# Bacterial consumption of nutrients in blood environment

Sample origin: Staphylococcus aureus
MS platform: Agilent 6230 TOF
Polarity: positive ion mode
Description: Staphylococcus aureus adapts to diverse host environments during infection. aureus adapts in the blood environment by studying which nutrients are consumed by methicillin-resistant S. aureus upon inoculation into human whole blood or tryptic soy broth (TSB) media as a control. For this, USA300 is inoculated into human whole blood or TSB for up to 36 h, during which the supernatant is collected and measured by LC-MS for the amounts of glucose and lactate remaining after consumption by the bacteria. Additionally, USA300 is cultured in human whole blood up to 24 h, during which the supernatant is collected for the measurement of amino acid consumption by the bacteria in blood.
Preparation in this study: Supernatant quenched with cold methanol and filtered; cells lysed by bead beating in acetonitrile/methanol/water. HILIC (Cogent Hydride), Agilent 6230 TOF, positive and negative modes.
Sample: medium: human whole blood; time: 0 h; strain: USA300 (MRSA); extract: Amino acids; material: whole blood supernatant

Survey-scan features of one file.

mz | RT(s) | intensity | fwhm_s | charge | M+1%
229.152 | 551 | 7.3e4 | 12 | 1 | 17
141.109 | 551 | 6.1e4 | 12 | - | -
190.919 | 553 | 6.4e4 | 95 | - | -
155.044 | 554 | 1.8e5 | 12 | - | -
115.118 | 554 | 1.1e5 | 12 | - | -
160.130 | 554 | 6.7e4 | 12 | - | -
146.112 | 554 | 5.7e4 | 12 | - | -
122.931 | 559 | 3.0e5 | 53 | - | -
98.012 | 559 | 8.1e4 | 162 | - | -
491.310 | 563 | 2.7e5 | 16 | 2 | 59
943.635 | 563 | 1.4e5 | 13 | 1 | 57
533.292 | 563 | 5.0e4 | 16 | 2 | 61
98.999 | 567 | 1.6e5 | 12 | - | -
162.121 | 569 | 1.3e6 | 25 | - | -
200.078 | 569 | 6.6e5 | 25 | 1 | 8
163.109 | 569 | 1.5e5 | 15 | - | -
162.110 | 570 | 1.3e6 | 12 | - | -
200.066 | 570 | 6.9e5 | 12 | 1 | 8
415.268 | 570 | 2.6e5 | 12 | 1 | 24
81.984 | 570 | 2.6e5 | 12 | 1 | 5
146.111 | 570 | 5.0e4 | 12 | - | -
415.278 | 571 | 2.7e5 | 26 | 1 | 23
79.994 | 580 | 3.4e6 | 162 | 1 | 3
97.009 | 580 | 2.2e6 | 166 | - | -
138.037 | 580 | 6.2e5 | 162 | - | -
155.053 | 580 | 1.9e5 | 135 | - | -
99.007 | 580 | 1.7e5 | 161 | 1 | 5
399.128 | 580 | 1.3e5 | 218 | - | -
121.020 | 581 | 4.5e5 | 134 | - | -
273.085 | 581 | 1.8e5 | 32 | 1 | 15
140.036 | 583 | 4.9e4 | 138 | - | -
160.141 | 584 | 1.3e5 | 31 | - | -
189.061 | 587 | 5.4e4 | 69 | - | -
146.123 | 591 | 1.7e5 | 24 | - | -
75.096 | 592 | 2.4e5 | 15 | - | -
162.084 | 593 | 6.3e4 | 6 | - | -
131.158 | 595 | 1.3e5 | 15 | - | -
367.237 | 595 | 9.2e4 | 15 | - | -
60.050 | 598 | 1.7e5 | 15 | - | -
229.163 | 600 | 9.8e4 | 20 | - | -
229.152 | 601 | 9.8e4 | 15 | - | -
241.039 | 606 | 9.1e4 | 16 | - | -
254.170 | 607 | 7.7e5 | 90 | - | -
255.173 | 610 | 1.1e5 | 90 | - | -
241.037 | 629 | 1.7e5 | 12 | 1 | 10
106.112 | 629 | 5.7e4 | 50 | - | -
130.167 | 639 | 1.5e6 | 18 | - | -
235.125 | 641 | 1.6e5 | 17 | 1 | 16
235.130 | 642 | 1.7e5 | 15 | - | -
257.111 | 642 | 1.6e5 | 18 | - | -
98.015 | 642 | 5.1e4 | 15 | - | -
74.099 | 643 | 6.0e6 | 197 | - | -
273.081 | 643 | 2.3e5 | 16 | 1 | 13
257.107 | 643 | 1.6e5 | 15 | 1 | 15
298.134 | 643 | 5.2e4 | 15 | 1 | 21
106.081 | 643 | 4.9e4 | 17 | - | -
74.103 | 645 | 6.1e6 | 15 | 1 | 5
132.146 | 645 | 1.1e5 | 18 | - | -
115.125 | 646 | 2.0e5 | 192 | - | -
134.125 | 648 | 6.2e4 | 18 | - | -
83.066 | 648 | 5.1e4 | 15 | - | -
75.102 | 649 | 3.0e5 | 198 | - | -
226.161 | 652 | 8.0e4 | 11 | 1 | 16
171.190 | 653 | 5.2e4 | 233 | - | -
60.080 | 668 | 2.1e5 | 73 | - | -
258.115 | 669 | 1.0e5 | 7 | - | -
280.098 | 669 | 7.6e4 | 7 | - | -
104.109 | 670 | 1.7e7 | 17 | 1 | 8
207.211 | 670 | 1.0e5 | 7 | 1 | 12
243.187 | 670 | 5.7e4 | 8 | 1 | 17
152.120 | 674 | 5.6e4 | 19 | - | -
102.128 | 675 | 1.8e5 | 146 | - | -
296.072 | 681 | 4.6e5 | 6 | 1 | 10
258.116 | 681 | 1.4e5 | 7 | - | -
280.098 | 682 | 3.2e5 | 5 | 1 | 11
537.200 | 682 | 6.7e4 | 5 | 1 | 21
132.142 | 684 | 1.0e5 | 194 | - | -
94.067 | 685 | 1.5e5 | 19 | - | -
213.128 | 685 | 5.4e4 | 10 | 1 | 16
121.118 | 685 | 5.1e4 | 35 | - | -
199.113 | 687 | 7.4e4 | 7 | - | -
173.033 | 687 | 6.5e4 | 90 | 1 | 8
87.093 | 688 | 6.5e4 | 140 | - | -
130.162 | 689 | 1.6e6 | 267 | - | -
101.075 | 689 | 3.3e5 | 220 | - | -
132.005 | 689 | 9.5e4 | 79 | 1 | 5
83.061 | 689 | 6.0e4 | 110 | - | -
247.166 | 689 | 5.4e4 | 6 | 1 | 16
141.116 | 690 | 1.7e5 | 35 | 1 | 10
90.978 | 690 | 1.3e5 | 78 | - | -
131.118 | 690 | 9.1e4 | 33 | - | -
190.050 | 690 | 7.0e4 | 76 | 1 | 13
131.165 | 692 | 1.7e5 | 236 | - | -
90.091 | 695 | 5.2e4 | 77 | - | -
178.127 | 696 | 5.2e4 | 26 | - | -
229.157 | 700 | 1.2e5 | 21 | - | -
194.121 | 701 | 5.3e4 | 58 | 1 | 20
178.062 | 702 | 1.5e5 | 12 | - | -
156.079 | 703 | 1.9e6 | 13 | 1 | 9
110.070 | 703 | 8.6e4 | 13 | - | -
292.202 | 706 | 7.3e4 | 8 | - | -
349.235 | 707 | 4.6e5 | 6 | 1 | 16
197.108 | 707 | 1.9e5 | 14 | 1 | 10
371.218 | 707 | 1.3e5 | 11 | - | -
213.079 | 707 | 9.9e4 | 14 | - | -
133.098 | 711 | 2.5e6 | 7 | - | -
116.072 | 711 | 3.1e5 | 12 | - | -
134.107 | 711 | 1.7e5 | 4 | - | -
70.066 | 711 | 1.5e5 | 13 | - | -
131.112 | 713 | 6.1e4 | 6 | - | -
175.121 | 714 | 8.6e6 | 15 | 1 | 9
365.192 | 714 | 6.0e4 | 10 | 1 | 17
94.065 | 715 | 2.2e5 | 12 | - | -
527.256 | 719 | 1.5e5 | 8 | 1 | 23
359.169 | 719 | 1.0e5 | 8 | 1 | 19
695.341 | 719 | 7.1e4 | 8 | 1 | 32
131.107 | 719 | 6.4e4 | 5 | - | -
147.114 | 720 | 1.2e7 | 13 | 1 | 8
130.087 | 720 | 6.7e5 | 13 | - | -
84.081 | 720 | 6.5e5 | 16 | 1 | 7
149.130 | 720 | 2.6e5 | 55 | 1 | 12
315.204 | 720 | 1.4e5 | 6 | 1 | 17
169.096 | 720 | 1.2e5 | 15 | - | -
129.103 | 720 | 8.2e4 | 44 | - | -
191.079 | 720 | 7.3e4 | 15 | - | -
337.186 | 720 | 6.7e4 | 9 | - | -
516.261 | 720 | 5.9e4 | 7 | 2 | 41
293.221 | 720 | 4.9e4 | 4 | - | -
170.095 | 722 | 3.8e5 | 7 | 1 | 9
189.137 | 722 | 3.3e5 | 7 | 1 | 11
161.131 | 724 | 1.5e5 | 6 | - | -
203.153 | 725 | 4.3e5 | 5 | 1 | 10
121.117 | 725 | 6.4e4 | 30 | - | -
383.153 | 725 | 6.2e4 | 156 | 1 | 25
143.120 | 725 | 5.7e4 | 79 | - | -
197.117 | 725 | 5.3e4 | 11 | - | -
131.113 | 728 | 5.9e4 | 9 | - | -
120.109 | 728 | 5.6e4 | 50 | - | -
227.115 | 729 | 1.2e5 | 7 | - | -
89.508 | 729 | 7.0e4 | 10 | - | -
110.021 | 730 | 1.2e5 | 11 | - | -
269.164 | 732 | 1.5e5 | 12 | - | -
112.061 | 732 | 1.2e5 | 37 | - | -
263.639 | 732 | 5.9e4 | 6 | - | -
185.068 | 733 | 3.0e5 | 37 | - | -
243.110 | 733 | 1.8e5 | 10 | - | -
226.094 | 733 | 1.5e5 | 37 | - | -
245.119 | 733 | 8.1e4 | 30 | - | -
231.108 | 733 | 7.9e4 | 39 | - | -
214.095 | 733 | 6.6e4 | 36 | - | -
187.074 | 733 | 5.8e4 | 39 | - | -
135.087 | 733 | 4.9e4 | 15 | - | -
168.052 | 734 | 1.2e5 | 37 | - | -
315.028 | 737 | 6.6e4 | 30 | - | -
228.104 | 737 | 6.1e4 | 6 | - | -
184.549 | 738 | 5.8e4 | 31 | - | -
243.104 | 740 | 1.8e5 | 20 | - | -
127.029 | 740 | 1.2e5 | 37 | - | -
83.044 | 740 | 6.6e4 | 24 | - | -
183.613 | 744 | 8.7e4 | 8 | - | -
201.047 | 746 | 9.3e5 | 50 | 1 | 10
242.074 | 746 | 8.6e5 | 38 | - | -
143.003 | 746 | 6.8e5 | 36 | 1 | 6
184.031 | 746 | 3.6e5 | 36 | - | -
260.092 | 746 | 1.3e5 | 51 | - | -
244.095 | 746 | 1.2e5 | 50 | - | -
213.056 | 746 | 8.7e4 | 34 | - | -
192.540 | 746 | 7.3e4 | 30 | - | -
343.708 | 746 | 5.6e4 | 8 | 2 | 44
225.058 | 747 | 4.0e5 | 37 | - | -
230.074 | 747 | 1.3e5 | 36 | - | -
331.006 | 747 | 1.0e5 | 31 | 1 | 13
208.044 | 747 | 9.0e4 | 32 | - | -
122.548 | 747 | 8.7e4 | 58 | - | -
125.987 | 747 | 8.0e4 | 35 | - | -
167.015 | 747 | 7.4e4 | 35 | - | -
313.990 | 747 | 5.5e4 | 32 | - | -
172.028 | 747 | 5.1e4 | 31 | - | -
272.964 | 747 | 5.0e4 | 29 | - | -
288.684 | 748 | 3.1e5 | 8 | 2 | 34
576.354 | 748 | 2.4e5 | 9 | 1 | 37
84.960 | 748 | 1.8e5 | 36 | - | -
61.008 | 748 | 6.4e4 | 47 | - | -
374.694 | 750 | 5.9e4 | 6 | 2 | 46
227.090 | 750 | 5.0e4 | 18 | - | -
228.099 | 751 | 5.3e4 | 10 | - | -
223.629 | 760 | 1.0e5 | 13 | 2 | 28
236.154 | 762 | 5.8e4 | 11 | - | -
243.157 | 763 | 1.2e5 | 10 | - | -
157.170 | 764 | 6.7e4 | 6 | - | -
263.178 | 766 | 2.3e5 | 11 | 2 | 33
227.658 | 768 | 5.1e4 | 11 | - | -
294.009 | 770 | 5.5e4 | 32 | - | -
266.165 | 770 | 5.0e4 | 9 | - | -
149.020 | 771 | 1.4e5 | 164 | - | -
311.024 | 771 | 9.6e4 | 31 | 1 | 12
292.012 | 771 | 5.6e4 | 31 | - | -
207.066 | 773 | 4.4e5 | 89 | - | -
103.122 | 773 | 1.4e5 | 12 | - | -
309.028 | 773 | 7.7e4 | 31 | - | -
252.982 | 773 | 5.4e4 | 30 | - | -
167.069 | 773 | 5.2e4 | 88 | - | -
179.071 | 774 | 3.7e5 | 94 | - | -
195.066 | 774 | 1.3e5 | 82 | - | -
250.986 | 774 | 5.3e4 | 32 | - | -
245.118 | 774 | 4.9e4 | 13 | - | -
208.058 | 775 | 6.0e4 | 11 | - | -
188.179 | 776 | 8.2e4 | 10 | - | -
142.588 | 780 | 1.1e5 | 7 | - | -
158.005 | 780 | 4.9e4 | 43 | - | -
442.223 | 781 | 6.7e4 | 10 | 3 | 62
189.162 | 781 | 6.0e4 | 6 | - | -
72.081 | 782 | 1.2e5 | 23 | - | -
221.116 | 782 | 4.9e4 | 200 | - | -
241.111 | 783 | 5.2e4 | 30 | - | -
259.171 | 784 | 9.3e4 | 6 | - | -
141.105 | 784 | 5.5e4 | 11 | - | -
241.108 | 784 | 5.4e4 | 190 | - | -
265.115 | 785 | 8.3e5 | 12 | 1 | 15
199.030 | 785 | 6.6e4 | 60 | - | -
327.687 | 785 | 5.9e4 | 8 | 2 | 39
146.166 | 791 | 6.4e5 | 9 | 1 | 10
259.631 | 791 | 8.9e4 | 10 | - | -
75.077 | 793 | 7.7e4 | 12 | - | -
247.662 | 793 | 6.6e4 | 10 | 2 | 38
160.181 | 794 | 1.7e5 | 10 | 1 | 11
133.133 | 800 | 4.2e5 | 22 | - | -
296.309 | 803 | 9.5e4 | 11 | 1 | 23
148.657 | 803 | 5.6e4 | 11 | - | -
203.225 | 808 | 1.4e5 | 11 | 1 | 13
576.305 | 835 | 5.4e4 | 19 | 2 | 65
384.542 | 836 | 7.3e4 | 19 | 3 | 67
269.111 | 861 | 5.1e4 | 12 | - | -
143.065 | 894 | 5.1e4 | 163 | - | -
61.008 | 947 | 5.4e4 | 14 | - | -
122.548 | 948 | 7.6e4 | 30 | - | -
197.114 | 991 | 1.2e5 | 219 | - | -
106.086 | 992 | 9.3e4 | 135 | - | -
122.548 | 1031 | 8.0e4 | 43 | - | -
197.079 | 1118 | 1.0e5 | 150 | - | -
197.114 | 1134 | 1.3e5 | 150 | - | -
197.105 | 1145 | 1.2e5 | 8 | - | -
197.079 | 1160 | 9.5e4 | 8 | - | -
269.115 | 1177 | 5.1e4 | 12 | - | -
197.105 | 1196 | 1.2e5 | 14 | - | -
197.114 | 1214 | 1.3e5 | 81 | - | -
197.079 | 1214 | 1.0e5 | 81 | - | -
269.115 | 1217 | 5.1e4 | 18 | - | -
197.105 | 1235 | 1.2e5 | 9 | - | -
197.114 | 1264 | 1.3e5 | 105 | - | -
197.079 | 1264 | 1.0e5 | 105 | - | -
197.106 | 1266 | 1.3e5 | 10 | - | -
197.106 | 1308 | 1.3e5 | 25 | - | -
179.077 | 1348 | 1.2e5 | 21 | - | -
197.079 | 1370 | 9.4e4 | 11 | - | -
269.115 | 1389 | 6.1e4 | 15 | - | -
197.106 | 1390 | 1.3e5 | 13 | - | -
197.079 | 1399 | 1.1e5 | 13 | - | -
197.114 | 1400 | 1.3e5 | 13 | - | -
269.116 | 1427 | 5.5e4 | 18 | - | -
